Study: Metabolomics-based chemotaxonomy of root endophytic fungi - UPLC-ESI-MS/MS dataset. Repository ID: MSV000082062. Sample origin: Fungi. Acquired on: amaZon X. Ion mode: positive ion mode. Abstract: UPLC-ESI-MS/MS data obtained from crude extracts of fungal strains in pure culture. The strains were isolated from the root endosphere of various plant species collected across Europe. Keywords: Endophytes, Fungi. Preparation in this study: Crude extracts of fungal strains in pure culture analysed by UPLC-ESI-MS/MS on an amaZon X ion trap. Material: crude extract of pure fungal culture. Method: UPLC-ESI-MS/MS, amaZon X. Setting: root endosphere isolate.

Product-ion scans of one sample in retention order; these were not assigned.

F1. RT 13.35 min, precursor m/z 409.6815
| m/z | rel. int. |
|---|---|
| 125.0331 | 47 |
| 191.0638 | 28 |
| 213.0702 | 17 |
| 225.1375 | 15 |
| 249.0664 | 28 |
| 250.0519 | 14 |
| 265.0623 | 74 |
| 267.0905 | 71 |
| 267.9910 | 16 |
| 321.0886 | 46 |
| 322.1207 | 18 |
| 391.1959 | 76 |
| 392.2099 | 25 |
| 393.2466 | 100 |

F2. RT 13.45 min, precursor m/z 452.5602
| m/z | rel. int. |
|---|---|
| 172.0333 | 4 |
| 184.1301 | 5 |
| 310.3370 | 14 |
| 311.2422 | 3 |
| 312.3233 | 100 |
| 313.3337 | 21 |
| 327.1262 | 3 |
| 392.2566 | 2 |
| 393.4454 | 2 |
| 411.1415 | 2 |
| 421.2057 | 2 |
| 422.2936 | 2 |
| 433.1486 | 2 |
| 436.2549 | 2 |

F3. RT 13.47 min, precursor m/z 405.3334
| m/z | rel. int. |
|---|---|
| 189.0971 | 27 |
| 225.0399 | 31 |
| 227.0673 | 21 |
| 235.0691 | 23 |
| 237.0667 | 21 |
| 239.0275 | 19 |
| 255.0375 | 44 |
| 263.0928 | 35 |
| 268.1324 | 64 |
| 279.1436 | 19 |
| 281.1217 | 30 |
| 282.0005 | 20 |
| 283.0602 | 76 |
| 365.2287 | 100 |

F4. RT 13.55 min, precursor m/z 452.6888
| m/z | rel. int. |
|---|---|
| 172.1581 | 9 |
| 184.1671 | 3 |
| 310.3105 | 11 |
| 311.3652 | 3 |
| 312.3328 | 100 |
| 313.3699 | 20 |
| 314.3462 | 3 |
| 391.3102 | 3 |
| 392.2124 | 6 |
| 393.2719 | 3 |
| 432.7658 | 3 |
| 433.2010 | 4 |
| 434.2849 | 6 |
| 435.3254 | 6 |

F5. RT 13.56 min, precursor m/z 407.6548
| m/z | rel. int. |
|---|---|
| 171.0726 | 25 |
| 227.0114 | 40 |
| 255.0943 | 28 |
| 263.0751 | 37 |
| 265.1392 | 44 |
| 267.1243 | 38 |
| 283.1655 | 70 |
| 283.9605 | 30 |
| 363.1466 | 34 |
| 365.1813 | 31 |
| 379.2458 | 52 |
| 389.2328 | 100 |
| 390.2042 | 45 |
| 391.2472 | 33 |

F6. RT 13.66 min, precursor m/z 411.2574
| m/z | rel. int. |
|---|---|
| 173.0405 | 23 |
| 249.1556 | 23 |
| 267.0627 | 64 |
| 269.1645 | 24 |
| 283.1641 | 28 |
| 284.1304 | 26 |
| 285.1008 | 66 |
| 287.1403 | 100 |
| 315.1338 | 31 |
| 341.1586 | 41 |
| 375.2705 | 31 |
| 391.2493 | 36 |
| 393.2592 | 88 |
| 394.2984 | 26 |

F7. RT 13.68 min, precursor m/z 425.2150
| m/z | rel. int. |
|---|---|
| 173.1497 | 11 |
| 253.0247 | 13 |
| 255.1281 | 17 |
| 281.1365 | 13 |
| 283.1120 | 14 |
| 301.1703 | 14 |
| 323.1635 | 16 |
| 379.2386 | 25 |
| 391.2107 | 11 |
| 392.2745 | 12 |
| 405.2228 | 52 |
| 406.2183 | 30 |
| 407.1916 | 100 |
| 408.2038 | 33 |

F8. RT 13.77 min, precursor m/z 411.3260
| m/z | rel. int. |
|---|---|
| 173.0001 | 16 |
| 191.0746 | 14 |
| 213.0618 | 10 |
| 241.0832 | 10 |
| 267.0627 | 12 |
| 269.1000 | 49 |
| 284.1683 | 10 |
| 285.1522 | 32 |
| 287.0813 | 11 |
| 341.1562 | 10 |
| 353.2022 | 100 |
| 354.1814 | 19 |
| 391.2318 | 12 |
| 393.2062 | 26 |

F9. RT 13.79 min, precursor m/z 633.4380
| m/z | rel. int. |
|---|---|
| 318.1805 | 2 |
| 334.1411 | 2 |
| 499.2149 | 6 |
| 544.3795 | 5 |
| 573.3535 | 3 |
| 574.3542 | 3 |
| 575.2805 | 3 |
| 598.2101 | 2 |
| 601.2159 | 100 |
| 602.1611 | 45 |
| 603.1610 | 12 |
| 614.4485 | 4 |
| 615.3715 | 3 |
| 631.2363 | 2 |

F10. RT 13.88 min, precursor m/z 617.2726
| m/z | rel. int. |
|---|---|
| 277.0789 | 12 |
| 318.2263 | 15 |
| 432.2405 | 14 |
| 443.2936 | 13 |
| 504.0559 | 12 |
| 504.3544 | 40 |
| 580.4064 | 14 |
| 585.2357 | 32 |
| 597.3642 | 22 |
| 597.5996 | 14 |
| 598.4062 | 100 |
| 599.3402 | 23 |
| 600.3511 | 27 |
| 607.2729 | 26 |

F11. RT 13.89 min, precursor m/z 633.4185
| m/z | rel. int. |
|---|---|
| 333.2085 | 23 |
| 337.1898 | 17 |
| 338.1611 | 14 |
| 522.3254 | 14 |
| 573.3576 | 24 |
| 595.2593 | 17 |
| 601.2047 | 100 |
| 602.2379 | 23 |
| 603.2739 | 18 |
| 613.3913 | 26 |
| 614.3280 | 14 |
| 615.3109 | 22 |
| 616.2963 | 25 |
| 631.3890 | 59 |

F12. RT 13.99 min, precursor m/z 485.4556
| m/z | rel. int. |
|---|---|
| 256.0708 | 40 |
| 273.8347 | 72 |
| 311.0530 | 54 |
| 325.2095 | 39 |
| 352.2690 | 47 |
| 366.0532 | 43 |
| 375.7097 | 48 |
| 395.4308 | 45 |
| 407.9905 | 44 |
| 444.2453 | 72 |
| 464.2096 | 53 |
| 465.7114 | 41 |
| 466.3378 | 100 |
| 467.1330 | 100 |
